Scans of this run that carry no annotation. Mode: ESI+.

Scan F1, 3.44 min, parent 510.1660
138.0606 (int. 7)
146.0601 (int. 38)
171.0904 (int. 28)
171.0986 (int. 16)
172.1000 (int. 10)
207.1218 (int. 8)
215.0785 (int. 5)
261.1049 (int. 5)
274.1137 (int. 26)
275.1180 (int. 47)
276.1163 (int. 9)
276.1260 (int. 5)
348.1353 (int. 100)
349.1389 (int. 28)

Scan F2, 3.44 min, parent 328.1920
70.0647 (int. 100)
72.0823 (int. 10)
86.0942 (int. 9)
113.0131 (int. 5)
157.0997 (int. 5)
169.1342 (int. 31)
183.1518 (int. 14)
197.1316 (int. 6)
214.1227 (int. 6)
215.1398 (int. 44)
229.1559 (int. 55)
230.1616 (int. 11)
282.0692 (int. 5)
297.0516 (int. 5)

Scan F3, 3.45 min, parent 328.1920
70.0649 (int. 100)
72.0785 (int. 7)
86.0974 (int. 18)
115.0609 (int. 7)
169.1330 (int. 24)
169.1404 (int. 10)
183.1504 (int. 12)
183.8245 (int. 10)
215.1385 (int. 44)
229.1546 (int. 38)
229.1638 (int. 11)
238.1494 (int. 10)
246.1229 (int. 6)
328.1896 (int. 8)

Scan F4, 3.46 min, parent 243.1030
79.0605 (int. 6)
84.0443 (int. 100)
86.0955 (int. 58)
86.1026 (int. 16)
95.0896 (int. 5)
104.1061 (int. 14)
105.0665 (int. 5)
105.0795 (int. 7)
132.1028 (int. 6)
138.0947 (int. 5)
144.0663 (int. 11)
145.0851 (int. 10)
157.0565 (int. 6)
197.1016 (int. 6)

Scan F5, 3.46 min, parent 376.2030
85.0314 (int. 6)
90.0577 (int. 7)
97.0274 (int. 7)
105.0352 (int. 10)
112.1130 (int. 100)
127.0391 (int. 14)
145.0507 (int. 8)
172.1339 (int. 73)
187.0600 (int. 21)
200.1293 (int. 9)
205.0761 (int. 7)
274.1661 (int. 5)
316.1725 (int. 23)
316.1854 (int. 5)

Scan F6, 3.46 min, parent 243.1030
84.0442 (int. 100)
86.0962 (int. 75)
104.1079 (int. 8)
107.0527 (int. 5)
109.1014 (int. 5)
132.1000 (int. 15)
138.1007 (int. 8)
144.0647 (int. 8)
144.0724 (int. 6)
163.1453 (int. 6)
172.0839 (int. 8)
182.0861 (int. 6)
216.0866 (int. 7)
228.1317 (int. 8)

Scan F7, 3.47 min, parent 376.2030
90.0558 (int. 9)
109.0298 (int. 10)
110.0608 (int. 8)
112.1127 (int. 100)
113.1125 (int. 8)
127.0392 (int. 16)
145.0482 (int. 18)
172.1331 (int. 70)
187.0625 (int. 13)
205.0689 (int. 4)
274.1711 (int. 9)
280.1579 (int. 5)
298.1654 (int. 5)
316.1791 (int. 18)

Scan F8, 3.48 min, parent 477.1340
221.0757 (int. 14)
221.0854 (int. 24)
222.0815 (int. 26)
287.1117 (int. 49)
331.1032 (int. 26)
373.1198 (int. 5)
391.1632 (int. 7)
415.1587 (int. 6)
417.1039 (int. 4)
433.1696 (int. 100)
434.1673 (int. 9)
434.1822 (int. 10)

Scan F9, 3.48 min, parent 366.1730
101.0731 (int. 8)
120.0815 (int. 16)
128.1065 (int. 24)
129.1009 (int. 8)
129.1091 (int. 7)
166.0902 (int. 13)
173.1293 (int. 100)
174.1333 (int. 8)

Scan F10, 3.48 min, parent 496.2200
129.1400 (int. 8)
149.0697 (int. 10)
323.0881 (int. 7)
325.1092 (int. 41)
326.1104 (int. 7)
351.0836 (int. 14)
351.1000 (int. 12)
408.1455 (int. 59)
409.1524 (int. 18)
425.1746 (int. 17)
426.1729 (int. 8)
478.2325 (int. 34)
479.2201 (int. 100)
480.2183 (int. 17)

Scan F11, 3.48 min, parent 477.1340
177.0553 (int. 12)
207.0662 (int. 19)
221.0821 (int. 100)
222.0877 (int. 98)
287.1103 (int. 57)
331.0983 (int. 27)
332.1142 (int. 6)
373.1133 (int. 8)
391.1547 (int. 10)
399.0977 (int. 8)
415.1577 (int. 9)
417.1041 (int. 8)
433.1692 (int. 91)
434.1731 (int. 19)

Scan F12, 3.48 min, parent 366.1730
72.0817 (int. 10)
110.0693 (int. 5)
110.1041 (int. 4)
111.0976 (int. 6)
120.0839 (int. 16)
128.1098 (int. 38)
129.1079 (int. 17)
166.0867 (int. 16)
173.1288 (int. 100)
193.0570 (int. 5)
205.0510 (int. 5)
241.0981 (int. 8)
246.0627 (int. 5)
267.1349 (int. 6)

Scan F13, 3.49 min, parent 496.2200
130.0610 (int. 9)
325.1067 (int. 53)
325.1272 (int. 7)
351.0908 (int. 23)
397.1776 (int. 8)
408.1430 (int. 59)
408.1662 (int. 9)
409.1522 (int. 19)
421.1831 (int. 8)
478.2336 (int. 73)
479.2208 (int. 100)
479.2512 (int. 11)
480.2172 (int. 15)
480.2317 (int. 15)

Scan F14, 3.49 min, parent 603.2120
86.0957 (int. 6)
112.0874 (int. 5)
116.0733 (int. 5)
158.0937 (int. 11)
175.1193 (int. 100)
201.0844 (int. 10)
272.1700 (int. 5)
275.0594 (int. 5)
314.1736 (int. 42)
383.1191 (int. 8)
411.0999 (int. 9)
411.1243 (int. 4)
412.1095 (int. 5)
585.3267 (int. 5)

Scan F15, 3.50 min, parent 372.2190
86.0987 (int. 6)
114.0919 (int. 100)
227.1758 (int. 39)
228.1614 (int. 16)

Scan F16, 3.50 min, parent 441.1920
114.0567 (int. 17)
116.0750 (int. 15)
120.0823 (int. 18)
164.1066 (int. 24)
194.1198 (int. 18)
210.1171 (int. 15)
212.1321 (int. 14)
220.1442 (int. 15)
230.1512 (int. 14)
244.0944 (int. 19)
357.1783 (int. 100)
357.1940 (int. 32)
387.1910 (int. 14)
405.2112 (int. 14)

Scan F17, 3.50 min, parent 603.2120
86.0992 (int. 8)
158.0906 (int. 8)
158.0995 (int. 8)
175.1187 (int. 100)
201.0872 (int. 14)
272.1600 (int. 11)
275.0648 (int. 7)
314.1733 (int. 51)
315.1780 (int. 6)
371.1914 (int. 5)
383.1220 (int. 7)
411.1099 (int. 10)
427.2570 (int. 7)
586.2223 (int. 6)

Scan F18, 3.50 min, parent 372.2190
86.0978 (int. 7)
114.0914 (int. 100)
115.0951 (int. 4)
227.1764 (int. 31)
228.1605 (int. 21)

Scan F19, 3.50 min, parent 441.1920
84.0527 (int. 11)
120.0803 (int. 11)
128.0722 (int. 26)
145.0493 (int. 10)
160.0791 (int. 15)
164.1080 (int. 13)
173.1398 (int. 13)
311.1752 (int. 20)
343.1148 (int. 18)
357.1810 (int. 100)
357.1987 (int. 19)
358.1830 (int. 16)
358.2008 (int. 20)
405.1996 (int. 20)

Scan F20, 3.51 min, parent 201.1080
121.0904 (int. 16)
122.0948 (int. 7)
132.0810 (int. 14)
146.0969 (int. 100)
147.0995 (int. 30)
147.1077 (int. 44)
148.1044 (int. 7)
148.1150 (int. 12)
159.0960 (int. 7)
160.1091 (int. 19)
160.1201 (int. 9)
161.1238 (int. 12)
168.0875 (int. 11)
184.1138 (int. 7)

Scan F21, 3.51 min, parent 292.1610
77.0435 (int. 12)
100.1137 (int. 7)
107.0501 (int. 100)
123.0434 (int. 24)
135.0822 (int. 10)
137.0604 (int. 23)
147.0766 (int. 7)
147.0868 (int. 11)
149.0970 (int. 7)
164.1096 (int. 31)
165.0911 (int. 69)
165.0982 (int. 35)
210.1133 (int. 11)
246.1846 (int. 23)

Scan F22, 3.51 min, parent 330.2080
72.0798 (int. 28)
72.0862 (int. 8)
86.0970 (int. 100)
185.1642 (int. 21)
185.1730 (int. 10)
217.1531 (int. 6)
256.0717 (int. 5)
270.1792 (int. 4)
271.0909 (int. 8)
271.1023 (int. 5)

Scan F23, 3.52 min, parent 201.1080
77.0403 (int. 8)
120.0816 (int. 5)
121.0868 (int. 7)
132.0789 (int. 8)
141.0128 (int. 8)
145.0895 (int. 6)
146.0961 (int. 100)
147.0943 (int. 7)
147.1047 (int. 41)
147.1133 (int. 11)
148.1109 (int. 9)
160.1028 (int. 6)
160.1122 (int. 31)
161.1253 (int. 10)

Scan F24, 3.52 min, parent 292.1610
70.0681 (int. 13)
83.0865 (int. 19)
107.0506 (int. 100)
107.0574 (int. 35)
123.0377 (int. 13)
123.0449 (int. 48)
135.0856 (int. 17)
137.0624 (int. 16)
147.0823 (int. 16)
164.1027 (int. 13)
165.0927 (int. 81)
180.0850 (int. 12)
246.1879 (int. 16)
265.0638 (int. 13)

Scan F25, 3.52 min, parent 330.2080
72.0789 (int. 7)
72.0862 (int. 31)
86.0968 (int. 100)
86.1037 (int. 22)
157.0831 (int. 6)
185.1660 (int. 46)
185.1791 (int. 7)
238.0584 (int. 8)
238.0678 (int. 10)
271.1025 (int. 12)
276.2036 (int. 8)
285.0832 (int. 7)
301.0660 (int. 6)
316.1048 (int. 9)

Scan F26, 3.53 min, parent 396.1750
84.0814 (int. 100)
91.0551 (int. 20)
124.0754 (int. 6)
126.0919 (int. 5)
144.1030 (int. 59)
174.1287 (int. 11)
234.1510 (int. 4)
270.1296 (int. 4)
288.1463 (int. 17)

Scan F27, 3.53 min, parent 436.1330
105.0327 (int. 14)
105.0400 (int. 12)
106.0665 (int. 11)
108.0810 (int. 26)
124.0760 (int. 10)
134.0601 (int. 17)
151.0398 (int. 57)
152.0715 (int. 100)
170.0818 (int. 29)
170.0894 (int. 12)
249.0795 (int. 8)
348.1251 (int. 27)
418.1482 (int. 9)
419.2057 (int. 10)

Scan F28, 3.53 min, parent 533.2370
133.0853 (int. 9)
143.0348 (int. 19)
172.0817 (int. 13)
207.0672 (int. 21)
225.0751 (int. 24)
276.1238 (int. 15)
318.1469 (int. 22)
336.1815 (int. 100)
371.1098 (int. 13)
412.1083 (int. 15)
468.2104 (int. 9)
475.1851 (int. 17)
485.2434 (int. 19)
486.2516 (int. 9)

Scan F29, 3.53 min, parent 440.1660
91.0559 (int. 21)
96.0461 (int. 11)
110.0606 (int. 24)
114.0551 (int. 100)
127.0359 (int. 13)
127.0427 (int. 20)
128.0707 (int. 52)
145.0513 (int. 11)
156.0619 (int. 11)
174.0757 (int. 57)
218.1185 (int. 11)
266.1135 (int. 11)
282.1037 (int. 10)
300.1155 (int. 19)

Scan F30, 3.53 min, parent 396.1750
84.0816 (int. 100)
91.0548 (int. 32)
144.1021 (int. 52)
174.1275 (int. 16)
270.1435 (int. 4)
288.1452 (int. 14)

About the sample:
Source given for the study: cover crops
Preparation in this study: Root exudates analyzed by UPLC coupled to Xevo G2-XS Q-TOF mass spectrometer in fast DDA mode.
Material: root exudate
Study: CoverCrop RootExudates LCMS/MS DDA
